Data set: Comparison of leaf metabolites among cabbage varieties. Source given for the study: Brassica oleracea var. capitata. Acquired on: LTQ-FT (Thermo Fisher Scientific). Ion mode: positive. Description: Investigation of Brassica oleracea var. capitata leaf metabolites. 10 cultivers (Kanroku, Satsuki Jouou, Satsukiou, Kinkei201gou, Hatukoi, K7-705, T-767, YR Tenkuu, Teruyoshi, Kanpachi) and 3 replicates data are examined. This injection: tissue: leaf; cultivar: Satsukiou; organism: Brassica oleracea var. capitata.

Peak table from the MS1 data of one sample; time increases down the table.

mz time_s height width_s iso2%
1125.545 338 8.6e3 14 -
154.001 341 5.8e4 7 -
312.999 341 5.8e4 15 -
304.637 341 5.3e4 6 -
607.267 341 5.2e4 7 -
405.211 341 5.1e4 7 -
1118.725 341 5.0e4 19 -
641.273 341 4.9e4 7 -
304.646 341 4.4e4 7 -
834.412 341 4.0e4 7 -
1114.559 341 3.9e4 7 -
405.461 341 3.8e4 7 -
269.948 341 3.1e4 6 -
309.986 341 2.8e4 9 -
579.272 341 2.6e4 9 -
657.268 341 2.6e4 7 -
313.992 341 2.5e4 7 -
405.446 341 2.2e4 9 -
1116.060 341 2.1e4 7 -
405.196 341 2.1e4 14 -
311.991 341 2.1e4 19 -
608.268 341 2.0e4 7 -
153.999 341 2.0e4 9 -
829.393 341 1.9e4 14 -
405.220 341 1.8e4 9 -
550.854 341 1.7e4 11 -
1361.218 341 1.7e4 11 -
405.471 341 1.6e4 11 -
117.590 341 1.5e4 7 -
405.216 341 1.3e4 12 -
562.343 341 1.3e4 19 -
153.998 341 1.2e4 9 -
405.452 341 1.2e4 12 -
405.467 341 1.1e4 9 -
154.998 341 1.0e4 19 -
1080.223 341 9.9e3 14 -
405.187 341 9.9e3 11 -
818.870 341 9.1e3 21 -
1361.764 342 3.8e4 21 -
561.843 342 8.8e3 61 -
235.183 344 2.6e4 12 -
265.955 345 1.9e4 16 -
811.400 347 5.8e4 7 -
1360.760 347 3.9e4 14 -
1362.265 347 3.7e4 14 -
812.422 347 3.5e4 14 -
541.280 347 2.9e4 17 -
1115.555 347 2.6e4 16 -
311.988 347 2.0e4 7 -
811.878 347 1.8e4 7 -
818.395 347 1.7e4 10 -
1102.619 347 1.6e4 5 -
818.369 347 1.4e4 8 -
1101.769 347 1.4e4 19 -
378.025 347 1.3e4 8 -
313.992 347 1.2e4 7 -
154.997 347 1.2e4 7 -
822.409 347 1.1e4 11 -
305.135 347 1.0e4 7 -
154.999 347 1.0e4 16 -
223.540 347 1.0e4 10 -
1124.757 347 9.9e3 36 -
1123.053 347 9.2e3 16 -
611.266 347 9.0e3 6 -
236.184 362 2.5e4 24 -
309.004 362 1.8e4 17 -
311.001 364 1.8e4 10 -
162.558 372 3.9e4 10 -
623.196 372 3.1e4 5 -
385.145 374 2.5e4 7 -
177.063 374 1.7e4 7 -
1189.433 376 3.3e4 7 -
522.184 376 1.2e4 21 -
379.038 378 2.7e4 12 -
249.206 379 2.2e4 15 -
475.177 381 4.8e4 10 -
361.152 381 4.0e4 10 -
494.147 381 3.6e4 24 -
432.170 381 3.4e4 6 -
147.076 381 3.3e4 17 -
494.138 381 2.9e4 27 -
836.270 383 5.5e4 6 -
446.186 383 4.7e4 6 -
723.162 383 3.3e4 15 -
476.160 383 3.2e4 15 -
723.181 383 2.6e4 19 -
462.181 383 2.0e4 19 -
489.177 383 1.8e4 19 -
343.122 384 5.7e4 6 -
157.097 384 5.0e4 6 -
864.318 384 3.1e4 17 -
223.542 384 1.5e4 12 -
685.209 384 1.5e4 11 -
800.303 386 5.2e4 9 -
505.176 386 4.6e4 14 -
702.234 386 3.8e4 14 -
705.184 386 2.9e4 6 -
702.253 386 2.2e4 17 -
1044.314 386 2.2e4 15 -
223.540 386 1.4e4 12 -
343.115 386 1.3e4 15 -
836.225 386 9.3e3 10 -
490.170 387 5.3e4 12 -
487.165 387 5.3e4 10 -
490.161 387 4.6e4 11 -
652.229 387 4.6e4 9 -
432.171 387 4.0e4 14 -
523.186 387 2.8e4 7 -
361.134 387 1.5e4 21 -
188.017 387 1.1e4 34 -
832.293 390 3.9e4 11 -
236.184 390 2.6e4 17 -
489.186 390 1.9e4 17 -
846.308 392 5.0e4 11 -
707.221 392 3.0e4 22 -
948.305 392 3.0e4 9 -
222.097 392 2.4e4 11 -
383.077 393 3.4e4 10 -
205.118 393 2.8e4 7 -
365.105 393 2.8e4 17 -
246.061 393 2.4e4 8 -
783.217 393 2.4e4 17 -
644.143 395 5.8e4 10 -
235.179 395 4.4e4 21 -
965.330 395 3.1e4 8 -
411.124 395 2.4e4 10 -
335.061 395 1.5e4 7 -
723.213 395 1.5e4 17 -
415.101 397 2.3e4 8 -
381.088 397 1.3e4 17 -
266.232 398 2.5e4 14 -
378.039 398 2.2e4 31 -
380.022 398 1.3e4 12 -
188.019 398 1.2e4 16 -
543.132 400 5.6e4 9 -
377.041 400 5.1e4 29 77
810.399 400 1.6e4 12 -
147.076 402 2.6e4 12 -
381.035 402 1.8e4 17 -
612.207 402 1.6e4 9 -
204.086 402 1.3e4 7 -
324.206 402 1.2e4 10 -
242.077 404 5.3e4 12 -
1139.651 404 4.2e4 17 -
263.014 404 2.5e4 12 -
263.012 404 2.2e4 15 -
376.090 404 1.3e4 11 -
610.273 404 1.1e4 11 -
811.418 406 3.9e4 16 -
266.232 406 3.3e4 6 -
810.373 406 2.0e4 12 -
225.060 406 2.0e4 11 -
540.612 406 1.6e4 14 -
625.275 406 9.2e3 11 -
1118.721 407 5.3e4 12 -
242.085 407 2.4e4 11 -
811.918 407 1.5e4 15 -
610.260 407 1.4e4 23 -
242.083 409 1.7e4 11 -
1103.702 411 4.2e4 23 -
249.206 411 4.0e4 21 -
379.038 419 3.8e4 20 -
1495.740 419 3.5e4 19 -
159.114 424 2.0e4 13 -
235.176 426 2.9e4 23 -
381.079 426 2.1e4 22 -
266.232 426 1.9e4 13 -
188.016 426 1.5e4 70 -
147.076 431 3.2e4 19 -
325.112 431 1.9e4 14 -
380.023 431 1.5e4 22 -
810.900 432 3.6e4 18 -
188.018 432 1.3e4 26 -
540.946 434 1.8e4 17 -
551.350 434 1.3e4 19 -
1139.650 435 3.1e4 39 48
610.274 435 1.8e4 53 -
610.210 437 1.5e4 16 -
304.634 439 1.3e4 105 -
377.032 439 1.1e4 57 -
640.285 439 9.9e3 11 -
266.228 439 9.2e3 57 -
249.206 441 3.0e4 14 -
235.176 441 2.7e4 171 -
410.037 441 1.5e4 22 -
1124.679 441 1.4e4 21 -
377.041 443 5.8e4 250 -
379.038 443 4.3e4 27 -
266.232 443 4.0e4 16 -
382.029 443 1.5e4 52 -
810.398 445 3.4e4 43 -
150.058 445 1.0e4 9 -
1102.620 445 8.7e3 21 -
249.206 447 2.5e4 53 -
360.150 449 5.6e4 59 -
147.076 449 2.4e4 18 -
612.208 449 2.0e4 26 -
811.918 450 2.7e4 54 -
378.043 450 1.3e4 87 -
810.899 452 3.1e4 52 -
188.019 452 1.5e4 51 -
380.022 453 1.4e4 28 -
610.210 453 1.0e4 16 -
361.153 453 9.3e3 13 -
378.026 456 4.5e4 106 -
230.990 456 3.2e4 9 -
150.058 459 2.2e4 17 -
402.087 461 2.0e4 8 -
427.016 461 1.1e4 20 -
198.185 461 9.8e3 22 -
437.972 463 2.5e4 12 -
438.979 463 2.3e4 8 -
409.019 464 2.1e4 14 -
223.540 464 1.2e4 25 -
324.206 466 9.5e3 14 -
230.990 467 4.4e4 28 -
438.980 470 2.8e4 18 -
210.058 470 2.2e4 49 -
552.176 470 1.8e4 35 -
906.427 470 1.6e4 55 -
235.183 472 2.1e4 9 -
409.019 473 2.5e4 8 -
308.000 473 1.2e4 94 -
381.035 475 1.8e4 84 -
423.017 475 1.5e4 20 -
304.636 475 8.9e3 11 -
236.184 476 3.1e4 16 -
391.284 476 1.4e4 48 -
610.295 476 1.1e4 25 -
402.087 479 3.9e4 34 -
210.059 479 2.3e4 33 -
811.402 479 1.9e4 16 -
234.061 479 1.2e4 9 -
437.972 481 3.1e4 14 -
376.046 484 1.2e4 25 -
188.019 486 1.1e4 18 -
329.006 487 9.5e3 40 -
438.980 489 2.4e4 14 -
382.029 489 1.4e4 35 -
224.185 489 1.3e4 45 -
230.990 494 2.7e4 21 -
310.113 494 1.8e4 22 -
409.019 494 1.5e4 16 -
324.206 497 9.6e3 30 -
438.980 500 1.9e4 26 -
249.206 502 2.1e4 16 -
380.037 502 9.3e3 83 -
441.061 502 8.5e3 16 -
360.150 505 2.7e4 12 -
198.185 505 1.0e4 27 -
540.946 508 2.2e4 24 -
249.206 508 1.6e4 9 -
424.039 511 1.4e4 16 -
310.113 512 1.3e4 11 -
541.118 512 1.0e4 25 -
249.206 514 2.2e4 9 -
360.150 514 1.5e4 15 -
207.159 514 9.1e3 31 -
236.184 516 3.2e4 66 -
159.113 518 2.8e4 53 -
424.039 518 1.5e4 11 -
610.273 518 1.3e4 40 -
224.185 518 1.3e4 20 -
188.020 518 9.8e3 22 -
441.066 519 3.8e4 42 -
540.946 519 2.2e4 26 -
366.285 519 9.0e3 38 -
249.206 521 1.9e4 10 -
424.040 524 1.4e4 15 -
188.019 526 1.0e4 72 -
249.206 529 1.7e4 13 -
308.091 531 3.8e4 47 -
360.149 531 1.2e4 10 -
308.000 533 1.2e4 19 -
381.035 534 1.8e4 19 -
224.185 534 1.2e4 21 -
391.284 537 1.1e4 25 -
377.068 539 1.5e4 17 -
171.076 540 1.3e4 13 -
539.620 540 1.1e4 64 -
266.232 542 4.1e4 76 -
159.113 542 1.0e4 12 -
360.149 544 1.1e4 12 -
171.076 546 2.4e4 8 -
377.068 546 1.7e4 11 -
259.092 550 1.5e4 15 -
441.066 552 1.2e4 17 -
249.206 554 2.1e4 28 -
308.000 555 1.1e4 18 -
304.641 555 1.1e4 269 -
391.284 555 9.8e3 12 -
198.185 557 1.0e4 22 -
610.273 559 1.3e4 64 -
171.076 561 2.1e4 23 -
1124.680 561 1.0e4 28 -
235.183 565 1.9e4 20 -
224.185 565 1.0e4 7 -
811.902 567 9.7e3 53 -
391.283 569 9.9e3 9 -
1118.644 571 9.2e3 64 -
381.035 572 1.5e4 11 -
224.185 572 1.1e4 12 -
188.019 572 1.1e4 30 -
188.016 574 1.0e4 70 -
1139.651 574 8.7e3 46 -
612.208 580 2.0e4 53 -
249.206 582 2.1e4 26 -
382.029 582 1.4e4 15 -
171.076 582 1.1e4 28 -
198.185 584 1.2e4 25 -
236.184 585 3.0e4 48 -
324.207 585 1.2e4 29 -
381.035 587 1.3e4 13 -
1118.638 587 1.1e4 15 -
391.284 587 1.0e4 33 -
1146.753 590 1.6e4 51 -
308.000 590 8.6e3 15 -
818.913 594 1.4e4 81 -
610.211 595 1.2e4 36 -
469.353 597 2.8e4 78 -
236.184 597 2.5e4 33 -
1147.755 599 9.9e3 41 -
198.185 599 9.7e3 37 -
1123.677 600 1.4e4 79 -
348.070 603 4.2e4 6 -
251.069 603 3.8e4 10 -
1495.746 603 2.0e4 45 -
249.206 603 1.7e4 20 -
377.064 605 4.1e4 8 -
360.041 605 3.7e4 5 -
382.029 605 1.2e4 11 -
1121.731 605 8.7e3 66 -
381.035 607 1.8e4 21 -
551.852 607 1.2e4 39 -
324.207 607 1.0e4 23 -
391.284 608 1.1e4 41 -
309.997 608 9.2e3 24 -
249.206 610 2.1e4 14 -
230.990 613 2.1e4 16 -
171.076 613 1.4e4 24 -
500.048 613 1.3e4 9 -
409.019 616 5.3e4 16 -
438.980 616 4.8e4 18 -
210.059 616 4.4e4 16 -
210.058 616 3.9e4 11 -
234.061 616 2.4e4 14 -
631.007 616 1.8e4 13 -
193.034 616 1.5e4 11 -
162.076 616 1.4e4 8 -
211.064 616 1.4e4 9 -
786.141 616 1.3e4 11 -
906.428 618 2.3e4 22 -
599.057 618 1.7e4 11 -
385.061 618 1.5e4 11 -
801.307 618 1.2e4 13 -
188.019 618 1.1e4 32 -
437.960 618 1.1e4 13 -
210.063 619 2.5e4 10 -
381.035 619 1.5e4 25 -
382.029 619 1.3e4 55 -
601.046 619 1.2e4 11 -
224.185 619 1.0e4 19 -
105.030 619 8.6e3 8 -
308.000 623 1.1e4 28 -
324.207 629 1.2e4 21 -
469.353 636 3.2e4 21 -
249.206 636 1.9e4 22 -
641.270 636 1.0e4 30 -
324.207 638 1.3e4 11 -
470.356 643 1.4e4 25 -
308.000 643 8.9e3 50 -
1120.727 648 2.3e4 87 -
249.206 648 1.6e4 13 -
818.913 648 1.1e4 40 -
171.076 650 4.7e4 18 -
171.074 650 9.7e3 20 -
379.038 651 4.2e4 123 -
1123.676 651 1.9e4 43 -
259.091 651 1.6e4 16 -
259.088 651 1.1e4 13 -
171.077 651 9.2e3 13 -
811.376 653 1.2e4 104 -
188.019 653 1.1e4 17 -
391.284 653 9.8e3 13 -
1147.755 655 1.2e4 62 -
324.207 655 1.1e4 19 -
1140.653 655 9.6e3 23 -
469.353 656 3.7e4 14 -
188.017 656 1.1e4 27 -
1495.745 656 9.4e3 33 -
195.087 659 9.0e3 76 -
811.918 661 2.1e4 74 -
189.015 661 8.7e3 21 -
818.412 663 1.7e4 57 -
391.284 663 1.0e4 18 -
198.185 665 1.2e4 21 -
224.185 665 1.1e4 28 -
294.264 667 1.0e4 59 -
551.351 671 2.2e4 36 -
249.206 671 1.7e4 20 -
